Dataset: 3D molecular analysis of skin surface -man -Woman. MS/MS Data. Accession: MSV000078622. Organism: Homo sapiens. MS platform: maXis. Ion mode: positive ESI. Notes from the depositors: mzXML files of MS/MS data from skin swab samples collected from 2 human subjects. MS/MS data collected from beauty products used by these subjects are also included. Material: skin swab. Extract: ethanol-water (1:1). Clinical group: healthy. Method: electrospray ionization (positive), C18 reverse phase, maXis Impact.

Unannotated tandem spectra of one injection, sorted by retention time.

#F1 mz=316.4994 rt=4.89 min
311.022 | 2229
281.268 | 3999
281.012 | 1942
280.262 | 10000
280.209 | 1942
279.842 | 2057
269.150 | 2171
264.250 | 2114
263.242 | 2401
261.180 | 2743
261.097 | 2114
260.233 | 2229
257.112 | 2515
257.030 | 1887
256.861 | 2286
252.268 | 2343
251.116 | 2687
250.252 | 2687
249.913 | 2572
245.064 | 2515
245.030 | 2171
244.109 | 2000
235.141 | 2572
231.922 | 2401
230.065 | 3143
219.100 | 2515
218.194 | 2343
210.172 | 1829
197.193 | 3602
179.176 | 2000
155.141 | 1829
149.059 | 2171
135.002 | 2743
132.081 | 2572
125.132 | 3544
109.101 | 2572

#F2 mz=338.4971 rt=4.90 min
335.722 | 5165
323.256 | 7500
320.226 | 7500
319.180 | 2001
318.296 | 4666
317.136 | 6502
299.899 | 4666
299.111 | 5165
298.223 | 9332
291.337 | 4835
286.865 | 10000
283.083 | 2001
280.059 | 5668
279.922 | 8333
269.094 | 8333
247.184 | 4002
245.080 | 7500
239.845 | 6502
192.182 | 5998
190.940 | 6667
183.104 | 4332
182.902 | 8168
175.162 | 1834
135.116 | 7166
121.073 | 5833

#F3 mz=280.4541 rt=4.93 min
278.243 | 4917
278.190 | 7539
262.274 | 6067
250.258 | 8689
249.255 | 6067
238.070 | 8361
227.915 | 10000
223.158 | 1967
219.972 | 6394
204.873 | 5900
193.015 | 5411
191.140 | 5739
161.926 | 5900
161.039 | 6228
142.936 | 4261
141.896 | 9672
124.075 | 6067
123.066 | 4097
121.110 | 4917
108.089 | 8689
95.088 | 8361

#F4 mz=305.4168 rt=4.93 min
303.131 | 10000
300.988 | 6381
229.193 | 8082
199.234 | 4041
132.981 | 8082
106.017 | 1702

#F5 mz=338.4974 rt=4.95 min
336.173 | 7502
335.837 | 1347
319.086 | 6541
277.139 | 5579
264.961 | 4807
255.831 | 7884
250.951 | 8270
247.997 | 8270
244.155 | 4039
222.107 | 6730
221.192 | 7116
140.898 | 8463
135.005 | 10000

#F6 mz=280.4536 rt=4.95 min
278.249 | 7661
278.176 | 5315
265.249 | 8749
262.996 | 7502
252.131 | 1875
249.088 | 6721
247.233 | 5781
243.990 | 8594
234.098 | 10000
219.010 | 5625
196.042 | 5000
194.785 | 781
193.158 | 6406
190.950 | 6566
146.952 | 8749
145.096 | 5315
130.999 | 6095

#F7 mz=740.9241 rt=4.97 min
740.914 | 10000
738.965 | 4784
738.426 | 7498
738.395 | 5328
737.932 | 5219
737.597 | 5328
737.424 | 5654
729.945 | 5000
725.795 | 5869
720.157 | 6848
715.674 | 5219
709.683 | 7611
697.377 | 5219
684.855 | 5109
671.330 | 4784
671.280 | 4784
664.849 | 5000
655.275 | 4894
640.045 | 4894
630.313 | 5435
603.677 | 5435
585.025 | 4675
572.050 | 5869
507.828 | 5219
481.283 | 4456
459.225 | 5109
399.115 | 5544
338.266 | 4565
309.192 | 4456
287.160 | 7392
276.166 | 6198
275.201 | 4784
268.174 | 6413
265.175 | 5654

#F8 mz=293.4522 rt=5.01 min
279.083 | 4020
273.217 | 4125
258.194 | 3403
255.224 | 5156
231.179 | 3095
229.072 | 4020
211.101 | 5980
197.007 | 3817
195.177 | 5776
187.142 | 3505
164.925 | 3095
161.132 | 3403
160.134 | 10000
160.070 | 3197
158.116 | 3298
148.086 | 1753
142.118 | 5464
128.073 | 3712
125.092 | 3712
96.088 | 4125

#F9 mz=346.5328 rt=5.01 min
344.275 | 5805
324.676 | 6050
311.042 | 1112
309.231 | 2223
307.177 | 3950
291.217 | 3335
266.148 | 5187
264.033 | 4691
260.961 | 4321
254.941 | 5064
243.177 | 5309
228.206 | 4321
227.201 | 10000
217.042 | 4198
192.181 | 5309

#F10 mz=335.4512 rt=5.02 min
333.204 | 5499
333.153 | 10000
299.254 | 7833
293.033 | 9838
169.991 | 6335
130.876 | 4166

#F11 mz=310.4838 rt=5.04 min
307.261 | 6364
304.064 | 10000
296.141 | 8640
294.220 | 6212
293.214 | 4545
276.202 | 5606
269.041 | 4091
265.182 | 1818
264.162 | 6061
259.116 | 8337
239.040 | 4091
237.113 | 5909
229.100 | 2576
210.143 | 7273
175.106 | 5758
154.980 | 8485
154.888 | 7273
149.088 | 5909
125.025 | 4697
123.040 | 5455

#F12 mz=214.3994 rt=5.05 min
212.204 | 5047
198.109 | 3178
197.116 | 3457
183.099 | 10000
157.067 | 3738
144.090 | 3738
